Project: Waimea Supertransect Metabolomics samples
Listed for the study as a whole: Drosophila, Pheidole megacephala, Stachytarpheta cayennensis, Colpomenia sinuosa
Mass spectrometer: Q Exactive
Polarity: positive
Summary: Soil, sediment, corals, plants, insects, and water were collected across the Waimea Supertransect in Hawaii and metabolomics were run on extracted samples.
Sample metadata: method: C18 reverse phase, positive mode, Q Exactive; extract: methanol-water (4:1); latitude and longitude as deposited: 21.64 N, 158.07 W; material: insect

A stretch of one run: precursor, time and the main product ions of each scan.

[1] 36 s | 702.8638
# m/z|height
90.9772|39
158.9642|48
226.9517|100
294.9392|5
362.9264|17
430.9138|5

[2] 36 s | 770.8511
# m/z|height
90.9772|34
158.9642|48
226.9516|100
294.9391|5
362.9267|18
430.9150|11

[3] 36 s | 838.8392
# m/z|height
90.9772|31
158.9642|45
226.9518|100
294.9399|7
362.9266|27
430.9130|23

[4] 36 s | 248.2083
# m/z|height
114.1030|11
118.0866|100
131.1293|97

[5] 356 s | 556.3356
# m/z|height
176.9926|4
401.2427|23
411.2660|6
429.2740|27
451.2560|9
488.3477|100

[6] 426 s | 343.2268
# m/z|height
79.0550|33
81.0706|30
85.0292|22
91.0548|40
93.0704|29
95.0862|29
101.0239|69
105.0703|34
107.0863|24
111.0444|46
117.0701|50
119.0857|30
129.0702|36
131.0862|34
143.0853|40
145.1015|29
157.1014|29
163.0752|33
171.1177|25
227.1795|100
325.2161|47
343.2253|57

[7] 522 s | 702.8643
# m/z|height
90.9773|46
158.9643|53
226.9516|100
294.9394|3
362.9268|20
430.9148|4

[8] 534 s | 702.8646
# m/z|height
90.9772|34
158.9643|45
226.9517|100
294.9395|4
362.9263|16
430.9135|4

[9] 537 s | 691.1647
# m/z|height
90.9771|14
158.9644|11
226.9512|12
351.2274|100
419.2137|9
487.2007|19

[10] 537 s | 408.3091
# m/z|height
81.0192|85
94.0268|38
108.0429|7
122.0586|8
136.0732|14
137.0815|3
150.0891|20
164.1047|16
178.1204|19
192.1358|14
206.1515|14
221.1750|32
236.1627|5
248.1649|7
250.1779|100
266.1727|31
406.2929|5

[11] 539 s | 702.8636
# m/z|height
90.9772|38
158.9641|48
226.9516|100
294.9408|4
362.9261|18

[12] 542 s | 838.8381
# m/z|height
90.9772|32
158.9643|44
226.9516|100
294.9385|5
362.9277|20
430.9154|13
498.9001|3

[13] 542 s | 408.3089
# m/z|height
81.0192|73
91.9490|7
94.0270|36
108.0425|10
122.0581|6
136.0735|11
137.0819|5
137.1069|5
150.0894|13
164.1049|14
178.1207|16
192.1364|15
206.1155|6
206.1522|15
220.1678|5
221.1755|26
221.1945|5
236.1626|5
248.1622|10
250.1779|100
250.2037|5
266.1728|26

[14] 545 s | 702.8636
# m/z|height
90.9772|41
158.9642|51
226.9516|100
294.9405|3
362.9259|15
430.9148|4

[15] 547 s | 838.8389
# m/z|height
90.9772|31
158.9642|43
226.9516|100
294.9387|4
362.9268|21
430.9142|19

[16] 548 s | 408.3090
# m/z|height
81.0192|90
94.0270|38
108.0427|9
122.0586|6
136.0738|9
137.0557|4
139.0440|4
150.0898|16
151.0971|5
162.0507|4
164.1047|20
178.1204|26
192.1371|13
206.1519|19
220.1673|6
221.1755|26
236.1636|6
248.1625|5
250.1778|100
266.1725|24
341.8406|4
383.3831|4

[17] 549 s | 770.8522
# m/z|height
90.9773|35
158.9643|49
226.9516|100
294.9392|4
362.9261|17
430.9143|10

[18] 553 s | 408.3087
# m/z|height
81.0192|100
90.9772|3
94.0269|45
95.0349|3
108.0427|10
122.0581|12
136.0733|11
150.0892|20
164.1049|22
178.1204|18
192.1363|14
206.1164|5
206.1513|19
221.1751|43
236.1628|9
248.1618|12
250.1779|94
266.1736|23
362.3028|6
382.7790|3
399.9699|3

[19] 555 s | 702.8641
# m/z|height
90.9772|35
158.9642|40
226.9517|100
294.9391|6
362.9270|17
430.9161|6

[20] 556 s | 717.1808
# m/z|height
90.9772|10
158.9641|6
226.9518|5
377.2430|100
445.2315|7
513.2177|15

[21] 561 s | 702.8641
# m/z|height
90.9772|37
158.9642|49
226.9515|100
294.9386|4
362.9257|18
430.9129|4

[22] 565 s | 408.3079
# m/z|height
81.0192|88
91.9475|9
91.9523|7
94.0267|46
95.0347|5
100.9837|5
105.0705|17
108.0423|5
122.0578|9
136.0734|14
150.0894|17
164.1055|16
178.1209|20
192.1361|13
206.1524|12
221.1753|30
250.1778|100
266.1734|29

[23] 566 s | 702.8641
# m/z|height
90.9772|38
158.9642|52
226.9516|100
294.9397|5
362.9264|16
430.9153|4

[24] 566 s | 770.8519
# m/z|height
90.9772|44
158.9642|44
226.9517|100
362.9263|19
430.9142|8

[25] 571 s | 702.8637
# m/z|height
90.9772|34
158.9643|46
226.9517|100
294.9391|4
362.9269|16
430.9138|4

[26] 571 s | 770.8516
# m/z|height
90.9773|36
158.9643|50
226.9517|100
362.9275|18
430.9136|8

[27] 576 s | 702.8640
# m/z|height
90.9772|42
158.9642|51
226.9516|100
294.9391|4
362.9262|17
430.9147|5

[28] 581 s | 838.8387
# m/z|height
90.9772|27
158.9643|44
226.9516|100
294.9395|3
362.9265|22
430.9135|14

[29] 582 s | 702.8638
# m/z|height
90.9772|38
158.9642|53
226.9517|100
294.9384|4
362.9265|16
430.9152|5

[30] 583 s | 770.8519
# m/z|height
90.9772|40
158.9642|45
226.9516|100
294.9397|3
362.9271|17
430.9154|10

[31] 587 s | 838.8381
# m/z|height
90.9773|31
158.9643|41
226.9517|100
294.9384|5
362.9268|22
430.9143|16

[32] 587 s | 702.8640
# m/z|height
90.9772|40
158.9642|52
226.9517|100
294.9388|4
362.9266|18
430.9128|5

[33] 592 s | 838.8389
# m/z|height
90.9772|31
158.9642|44
226.9517|100
294.9401|4
362.9265|21
430.9141|15

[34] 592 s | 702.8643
# m/z|height
90.9772|38
158.9642|49
226.9517|100
294.9394|4
362.9265|19
430.9142|5

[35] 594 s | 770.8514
# m/z|height
90.9772|37
158.9642|48
226.9516|100
294.9402|4
362.9259|19
430.9150|8

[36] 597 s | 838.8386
# m/z|height
90.9772|32
158.9642|51
226.9517|100
294.9385|5
362.9266|27
430.9144|18

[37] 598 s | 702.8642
# m/z|height
90.9772|41
158.9642|52
226.9516|100
294.9388|4
362.9264|18
430.9156|3

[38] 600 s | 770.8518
# m/z|height
90.9772|33
158.9642|47
226.9517|100
294.9391|5
362.9262|18
430.9139|9

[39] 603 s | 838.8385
# m/z|height
90.9772|28
158.9643|47
226.9518|100
294.9383|4
362.9263|22
430.9141|15

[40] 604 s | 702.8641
# m/z|height
90.9772|37
158.9642|50
226.9517|100
294.9389|4
362.9265|17
430.9152|4

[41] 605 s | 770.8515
# m/z|height
90.9773|36
158.9643|47
226.9518|100
294.9382|3
362.9268|18
430.9141|10

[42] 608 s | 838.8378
# m/z|height
90.9772|30
158.9642|44
226.9516|100
294.9394|4
362.9265|21
430.9139|17

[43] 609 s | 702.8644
# m/z|height
90.9772|40
158.9642|51
226.9517|100
294.9389|3
362.9265|16
430.9134|5

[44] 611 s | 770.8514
# m/z|height
90.9772|37
158.9642|46
226.9516|100
294.9381|4
362.9265|17
430.9143|8

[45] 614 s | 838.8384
# m/z|height
90.9772|29
158.9642|43
226.9516|100
294.9388|5
362.9260|20
430.9146|17

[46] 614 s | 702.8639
# m/z|height
90.9772|40
158.9642|52
226.9516|100
294.9387|5
362.9265|18
430.9132|5

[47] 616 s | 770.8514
# m/z|height
90.9772|31
158.9642|45
226.9516|100
294.9398|4
362.9267|18
430.9140|7

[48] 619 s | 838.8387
# m/z|height
90.9772|30
158.9642|47
226.9517|100
294.9395|4
362.9263|23
430.9132|15

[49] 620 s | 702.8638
# m/z|height
90.9772|39
158.9642|48
226.9517|100
294.9390|5
362.9265|16
430.9143|4

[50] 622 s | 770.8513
# m/z|height
90.9773|39
158.9643|49
226.9517|100
362.9268|19
430.9149|8

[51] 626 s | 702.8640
# m/z|height
90.9772|41
158.9642|52
226.9517|100
294.9398|5
362.9267|18
430.9141|4

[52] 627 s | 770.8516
# m/z|height
90.9773|35
158.9642|49
226.9517|100
294.9383|4
362.9261|19
430.9141|9

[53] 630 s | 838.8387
# m/z|height
90.9772|27
158.9642|41
226.9517|100
294.9395|3
362.9264|20
430.9138|15

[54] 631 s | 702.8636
# m/z|height
90.9772|39
158.9642|49
226.9517|100
294.9391|3
362.9265|18
430.9145|3

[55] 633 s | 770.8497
# m/z|height
90.9772|36
158.9642|47
226.9516|100
362.9263|18
430.9148|10

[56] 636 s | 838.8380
# m/z|height
90.9773|30
158.9642|42
226.9517|100
294.9396|5
362.9263|25
430.9135|18

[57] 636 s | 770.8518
# m/z|height
90.9773|36
158.9642|51
226.9517|100
362.9265|18
430.9149|7

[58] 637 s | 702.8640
# m/z|height
90.9772|38
158.9642|52
226.9516|100
294.9382|4
362.9266|18
430.9147|5

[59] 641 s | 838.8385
# m/z|height
90.9772|34
158.9643|45
226.9517|100
294.9392|3
362.9265|25
430.9138|16

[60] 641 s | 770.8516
# m/z|height
90.9772|39
158.9642|50
226.9516|100
294.9392|3
362.9265|19
430.9141|8

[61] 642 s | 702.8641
# m/z|height
90.9772|37
158.9642|50
226.9517|100
294.9394|4
362.9265|18
430.9136|5

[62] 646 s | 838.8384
# m/z|height
90.9772|27
158.9643|40
226.9516|100
294.9393|4
362.9265|23
430.9142|16

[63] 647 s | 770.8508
# m/z|height
90.9772|38
158.9641|48
226.9516|100
294.9387|4
362.9261|16
430.9133|9
